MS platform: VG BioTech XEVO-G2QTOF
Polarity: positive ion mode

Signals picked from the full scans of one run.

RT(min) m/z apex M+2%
0.73 110.007 8.4e1 -
0.82 122.924 1.4e3 -
0.82 124.923 3.6e2 -
0.87 130.049 4.6e2 -
0.94 381.079 1.1e3 -
1.25 130.125 1.5e2 -
1.26 132.141 9.9e1 -
1.29 132.137 4.1e2 -
1.81 93.070 1.2e2 -
1.82 121.064 9.5e2 -
1.82 91.052 1.1e2 -
1.84 77.037 3.7e1 -
1.90 84.081 6.4e1 -
1.94 202.180 6.8e2 -
2.05 91.052 1.2e2 -
2.16 163.041 7.2e2 -
2.16 135.038 1.2e2 -
2.16 107.045 5.9e1 -
2.18 89.034 1.3e2 -
2.22 251.139 1.5e3 -
2.22 163.038 1.5e3 -
2.22 135.043 3.1e2 -
2.22 117.033 2.8e2 -
2.23 89.107 3.6e2 -
2.23 145.028 3.3e2 -
2.23 164.040 2.2e2 -
2.23 89.040 1.2e2 -
2.24 107.049 3.5e1 -
2.24 252.143 2.0e2 -
2.24 72.080 1.4e2 -
2.29 120.081 8.9e2 -
2.40 134.035 5.0e1 -
2.41 72.078 2.8e2 -
2.42 146.029 2.8e2 -
2.42 234.113 1.9e3 -
2.42 135.043 1.4e3 -
2.42 89.039 6.4e2 -
2.42 72.081 6.2e2 -
2.42 79.054 1.1e2 -
2.42 115.086 8.8e1 -
2.42 77.039 5.0e1 -
2.43 163.038 7.4e3 -
2.43 251.139 6.9e3 -
2.43 89.107 1.1e3 -
2.43 107.050 1.5e2 -
2.43 136.045 1.3e2 -
2.43 145.028 2.0e3 -
2.43 117.033 1.2e3 -
2.44 107.046 8.3e1 -
2.46 235.117 2.2e2 -
2.49 164.038 6.0e1 -
2.50 234.115 1.5e2 -
2.52 145.025 1.0e2 -
2.55 160.038 5.6e2 -
2.55 132.042 1.1e2 -
2.56 206.043 3.2e2 -
2.65 325.072 6.5e1 -
2.69 145.028 8.8e2 -
2.89 177.055 2.5e3 -
2.89 265.155 1.9e3 -
2.89 145.028 1.1e3 -
2.89 117.032 5.2e2 -
2.89 106.041 3.7e1 -
2.90 89.106 9.5e1 -
3.07 135.043 1.9e3 -
3.07 107.050 2.5e2 -
3.07 79.055 1.5e2 -
3.08 163.038 6.3e3 1
3.08 145.028 2.8e3 -
3.08 117.033 1.7e3 -
3.09 77.041 6.4e1 -
3.10 89.038 1.4e3 -
3.11 79.053 2.4e2 -
3.16 89.035 1.8e2 -
3.41 145.028 9.0e2 -
3.41 135.044 7.1e2 -
3.41 117.033 5.6e2 -
3.42 89.039 4.2e2 -
3.47 96.079 4.9e2 -
3.48 240.159 5.7e3 -
3.48 140.106 2.7e3 -
3.48 112.076 1.3e3 -
3.48 94.064 1.8e2 -
3.48 83.051 9.1e1 -
3.56 86.096 8.6e2 -
3.70 177.054 2.2e2 -
3.70 145.027 2.2e2 -
3.76 449.105 4.4e2 -
3.81 91.054 1.6e2 -
3.82 224.164 6.4e3 2
3.82 124.112 2.2e3 -
3.82 93.069 5.8e2 -
3.85 137.097 7.7e1 -
3.89 648.213 1.3e4 -
4.11 449.108 6.6e3 8
4.12 287.054 2.7e4 3
4.12 153.018 3.6e2 -
4.35 483.198 6.8e2 -
4.44 648.211 5.0e3 -
4.44 651.218 1.3e2 -
4.44 122.026 3.9e2 -
4.44 510.183 2.2e2 -
4.44 630.214 2.1e2 -
4.49 153.017 1.3e2 -
4.49 271.059 5.6e3 -
4.49 433.113 1.3e3 -
4.62 302.066 1.5e2 -
4.62 287.052 7.5e1 -
4.66 634.232 2.4e2 -
4.66 614.210 1.6e2 -
4.66 632.216 2.8e3 9
4.66 122.026 2.2e2 -
4.78 509.181 2.1e3 -
4.78 481.188 5.5e2 -
4.79 648.211 1.3e4 -
4.79 122.027 1.9e3 -
4.79 499.199 3.5e2 -
4.79 491.174 3.2e2 -
4.79 463.186 2.5e2 -
4.79 88.039 1.2e2 -
4.79 473.155 1.1e2 -
4.82 529.192 7.9e1 -
4.82 492.187 6.4e1 -
4.84 482.201 5.9e1 -
4.85 147.082 9.2e1 -
4.88 648.210 5.7e3 -
4.89 122.026 7.7e2 -
4.89 630.215 6.5e2 -
4.89 481.180 3.0e2 -
4.90 631.201 3.6e2 -
4.90 492.163 2.0e1 -
5.02 607.148 5.6e2 -
5.04 527.187 9.6e1 -
5.07 509.188 2.4e2 -
5.11 122.027 4.0e2 -
5.12 632.216 5.1e3 -
5.13 635.215 1.5e2 -
5.21 509.182 1.3e3 -
5.22 491.172 3.9e2 -
5.22 491.145 6.3e1 -
5.22 171.079 4.0e1 -
5.26 145.096 4.8e1 -
5.27 465.190 1.5e2 -
5.28 591.151 8.1e2 -
5.29 451.194 6.5e1 -
5.40 467.155 5.3e1 -
5.42 527.192 2.0e3 -
5.42 509.183 8.5e2 7
5.42 528.209 2.6e2 -
5.45 482.191 7.2e1 -
5.48 499.200 9.4e1 -
5.49 529.204 1.4e2 -
5.49 485.197 7.6e1 -
5.51 463.174 1.0e2 -
5.51 491.180 9.8e1 -
5.51 485.183 7.3e1 -
5.51 147.076 5.0e1 -
5.60 529.207 1.2e2 -
5.63 674.228 8.5e2 -
5.63 493.188 3.6e2 -
5.63 676.211 1.3e2 -
5.64 493.197 1.3e2 -
5.64 475.181 9.6e1 -
5.64 475.155 8.3e1 -
5.64 675.226 4.2e2 -
5.64 164.037 2.1e2 -
5.64 657.222 1.0e2 -
5.66 494.193 9.9e1 -
5.72 463.168 7.5e1 -
5.72 509.184 5.0e2 -
5.72 463.183 1.2e2 -
5.72 492.165 6.1e1 -
5.79 512.200 8.7e1 -
5.80 609.164 7.4e2 -
5.84 483.202 1.7e3 -
5.84 493.186 2.1e2 -
5.84 511.212 1.6e2 -
5.84 511.195 1.1e2 -
5.85 483.198 1.7e3 -
5.85 157.103 6.4e1 -
5.86 466.198 3.7e1 -
5.87 475.184 6.5e1 -
5.89 511.189 1.3e2 -
5.91 493.203 3.6e1 -
5.93 483.213 3.8e2 -
5.93 465.186 9.6e1 -
6.02 491.146 9.2e1 -
6.02 492.173 6.7e1 -
6.04 509.178 4.1e2 -
6.04 510.194 1.2e2 -
6.04 171.081 4.4e1 -
6.04 464.177 4.5e1 -
6.05 492.164 1.1e2 -
6.10 497.239 2.5e2 -
6.10 525.224 8.6e1 -
6.11 133.099 7.3e1 -
6.11 625.197 6.1e1 -
6.11 496.231 5.6e1 -
6.11 623.190 2.4e2 -
6.11 622.218 5.3e1 -
6.12 625.213 3.7e1 -
6.13 497.247 1.8e2 -
6.14 623.190 1.1e2 -
6.15 525.232 9.1e1 -
6.15 624.208 7.2e1 -
6.26 674.227 2.3e3 14
6.26 511.194 7.2e2 -
6.26 494.190 1.2e2 -
6.26 122.022 4.0e1 -
6.26 494.178 1.5e2 -
6.26 475.174 1.6e2 -
6.27 493.186 4.2e2 -
6.27 164.037 5.0e2 -
6.27 512.190 2.4e2 -
6.27 122.027 1.1e2 -
6.28 511.198 4.3e2 -
6.28 493.179 2.8e2 -
6.29 164.032 1.0e2 -
6.29 676.217 7.3e1 -
6.29 475.165 7.6e1 -
6.35 510.174 2.0e2 -
6.35 171.081 8.0e1 -
6.35 510.185 1.8e2 -
6.45 483.200 1.4e2 -
6.45 511.186 2.6e1 -
6.45 594.244 2.3e1 -
6.46 674.232 1.0e2 -
6.61 465.157 2.9e2 -
6.61 529.218 1.1e2 -
6.61 437.138 3.7e1 -
6.62 528.190 6.6e2 -
6.62 493.185 2.7e2 -
6.62 510.168 1.9e2 -
6.63 527.191 3.2e3 6
6.64 509.183 1.9e3 10
6.64 510.193 4.3e2 -
6.66 465.138 1.2e2 -
6.66 492.164 1.0e2 -
6.66 492.186 8.2e1 -
6.66 145.061 2.4e1 -
7.70 494.198 1.8e2 -
7.70 451.181 1.7e2 -
7.71 511.196 2.7e3 10
7.71 475.175 3.0e2 -
7.71 145.099 2.1e1 -
7.72 493.185 1.7e3 -
7.72 185.092 6.5e1 -
7.72 323.143 3.3e1 -
7.74 475.171 2.1e2 -
7.74 369.148 6.4e1 -
7.74 457.167 5.6e1 -
7.75 476.181 1.4e2 -
7.75 433.159 5.8e1 -
7.78 475.162 7.1e1 -
7.79 512.207 8.5e1 -
9.91 111.019 7.6e1 -
10.87 97.101 3.8e1 -
10.88 109.101 5.0e1 -
10.91 95.084 6.5e1 -
10.99 226.176 9.2e1 -
11.00 224.166 3.8e2 -
11.06 124.110 3.4e2 -
11.17 124.110 3.0e2 -
11.25 124.111 2.7e2 -
11.25 225.172 9.4e1 -
11.30 93.067 6.3e1 -
11.34 141.959 1.4e2 -
11.39 606.278 2.2e2 -
11.40 547.274 8.8e2 -
11.40 460.218 1.6e2 -
11.41 607.292 6.2e3 10
11.41 461.226 1.9e2 -
11.41 461.241 1.5e2 -
11.42 549.293 3.7e1 -
11.43 606.294 2.3e2 -
11.47 141.952 3.8e1 -
11.52 226.178 4.0e1 -
11.56 224.165 2.8e2 -
11.56 124.115 1.3e2 -
11.60 124.111 1.9e2 -
11.69 225.163 7.5e1 -
11.71 141.957 2.5e2 -
11.73 124.110 1.7e2 -
11.74 224.164 3.9e2 -
11.74 97.966 8.2e1 -
11.80 141.961 1.2e2 -
11.83 97.970 1.3e2 -
11.85 124.112 1.8e2 -
11.98 124.111 1.7e2 -
12.05 93.070 5.0e1 -
12.12 141.956 2.6e2 -
12.12 97.968 1.0e2 -
12.19 124.113 2.1e2 -
12.20 141.958 2.2e2 -
12.20 225.166 5.0e1 -
12.22 224.156 1.6e2 -
12.23 224.168 2.4e2 -
12.24 141.964 1.4e2 -
12.29 97.971 9.1e1 -
12.31 141.956 2.4e2 -
12.33 124.110 1.5e2 -
12.35 97.966 1.0e2 -
12.37 124.114 1.3e2 -
12.39 141.960 2.0e2 -
12.51 141.957 1.6e2 -
12.56 100.932 3.0e1 -
12.58 97.967 1.2e2 -
12.60 224.164 3.8e2 -
12.63 124.111 2.0e2 -
12.63 93.069 4.8e1 -
12.66 224.167 2.8e2 -
12.72 141.957 2.4e2 -
13.17 141.957 8.4e1 -
13.44 97.967 6.1e1 -
14.87 97.970 2.7e1 -
